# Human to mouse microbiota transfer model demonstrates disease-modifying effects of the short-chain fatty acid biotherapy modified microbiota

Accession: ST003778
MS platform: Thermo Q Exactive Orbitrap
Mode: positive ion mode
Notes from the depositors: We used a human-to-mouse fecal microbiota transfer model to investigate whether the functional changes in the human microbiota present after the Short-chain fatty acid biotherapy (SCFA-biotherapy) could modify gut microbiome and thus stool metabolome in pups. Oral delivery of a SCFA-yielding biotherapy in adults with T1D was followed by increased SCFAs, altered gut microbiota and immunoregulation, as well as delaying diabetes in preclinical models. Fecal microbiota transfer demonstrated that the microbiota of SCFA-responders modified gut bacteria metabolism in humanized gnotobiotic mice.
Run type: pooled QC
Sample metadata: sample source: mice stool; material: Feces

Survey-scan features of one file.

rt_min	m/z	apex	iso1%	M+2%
7.80	140.0822	8.4e6	-	-
7.82	258.1090	3.5e7	13	-
7.82	251.1031	6.9e6	-	-
7.82	311.1607	6.1e6	-	-
7.84	166.0868	6.0e6	-	-
7.85	206.0931	6.5e6	-	-
7.87	170.0928	9.5e6	9	-
7.87	151.0619	9.0e6	-	-
7.88	240.1237	1.2e7	-	-
7.90	236.1035	6.1e6	-	-
7.91	450.1613	3.8e7	22	5
7.91	241.0713	1.7e7	13	-
7.91	253.1188	1.0e7	14	-
7.91	455.1167	6.3e6	21	-
7.94	351.1682	6.8e6	-	-
7.97	124.0396	1.3e8	7	-
7.99	230.1028	6.3e7	12	-
8.03	206.0818	1.3e7	-	-
8.05	192.0661	2.6e8	11	1
8.05	146.0604	9.8e7	-	-
8.05	243.1344	3.8e7	13	-
8.05	212.1037	2.2e7	-	-
8.05	214.0480	1.5e7	11	-
8.05	238.1079	5.9e6	-	-
8.09	174.0555	2.3e7	13	-
8.09	213.1239	7.9e6	12	-
8.11	186.1243	4.3e7	10	-
8.11	147.0637	9.3e6	-	-
8.14	189.1240	1.3e7	-	-
8.14	239.1394	6.1e6	-	-
8.15	615.4043	1.5e7	45	12
8.15	219.1344	1.3e7	-	-
8.17	313.1399	6.6e6	-	-
8.20	185.0927	1.5e7	-	-
8.20	250.1079	1.4e7	11	-
8.20	186.0768	1.0e7	10	-
8.20	248.0924	9.3e6	18	-
8.20	204.0872	6.6e6	-	-
8.21	224.0924	7.3e6	-	-
8.26	113.0712	8.1e6	-	-
8.27	178.0902	6.8e7	7	5
8.27	227.1031	2.9e7	-	-
8.27	158.0816	1.6e7	-	-
8.27	297.1446	1.5e7	-	-
8.27	252.1096	8.4e6	-	-
8.29	133.0975	1.4e7	8	-
8.29	176.0923	6.4e6	-	-
8.35	170.0817	1.6e7	-	-
8.35	219.0870	1.1e7	8	-
8.35	128.0821	6.4e6	-	-
8.41	260.1610	7.2e6	-	-
8.44	218.1028	1.3e7	-	-
8.44	283.1414	8.6e6	-	-
8.49	336.1562	6.4e6	-	-
8.50	256.0822	6.2e6	-	-
8.52	270.0971	1.2e7	11	-
8.53	238.0716	1.4e7	12	-
8.53	192.0885	1.3e7	8	-
8.55	234.0990	2.2e7	10	-
8.58	319.1293	1.3e7	-	-
8.58	328.1379	6.5e6	-	-
8.59	116.0708	6.8e7	6	-
8.59	194.0818	5.7e6	-	-
8.61	375.1925	1.1e7	-	-
8.61	134.0815	1.0e7	-	-
8.61	250.1188	6.0e6	-	-
8.62	190.0504	1.2e7	12	-
8.64	264.1343	7.0e6	17	-
8.65	248.1136	1.5e7	-	-
8.68	256.1183	9.2e6	-	-
8.68	204.1236	8.2e6	11	-
8.68	214.1193	6.0e6	-	-
8.70	220.1185	2.2e7	-	-
8.71	268.1048	6.1e6	-	-
8.73	242.1142	1.0e7	11	-
8.73	158.0926	5.9e6	-	-
8.74	160.1336	3.3e7	10	-
8.74	98.0601	5.8e6	-	-
8.76	286.1411	1.1e7	-	-
8.79	229.1188	7.0e7	11	1
8.79	200.0924	2.3e7	9	-
8.80	450.1607	7.7e6	21	-
8.86	222.1163	4.0e7	11	5
8.86	172.0973	1.8e7	8	-
8.90	285.1567	1.1e7	13	-
8.91	257.1134	1.4e7	-	-
8.91	126.0552	9.5e6	-	-
8.94	349.1609	6.7e6	-	-
8.94	227.1395	6.3e6	12	-
8.96	196.0975	1.0e7	-	-
8.97	300.1204	6.4e6	16	-
9.02	256.1300	6.6e6	-	-
9.03	130.1593	6.1e6	-	-
9.05	308.1973	7.1e6	-	-
9.06	269.1250	1.2e7	-	-
9.06	230.1497	7.7e6	11	-
9.08	384.1772	7.4e6	23	-
9.11	230.0485	9.1e6	14	-
9.14	264.0983	3.2e7	14	-
9.14	246.0875	6.8e6	15	-
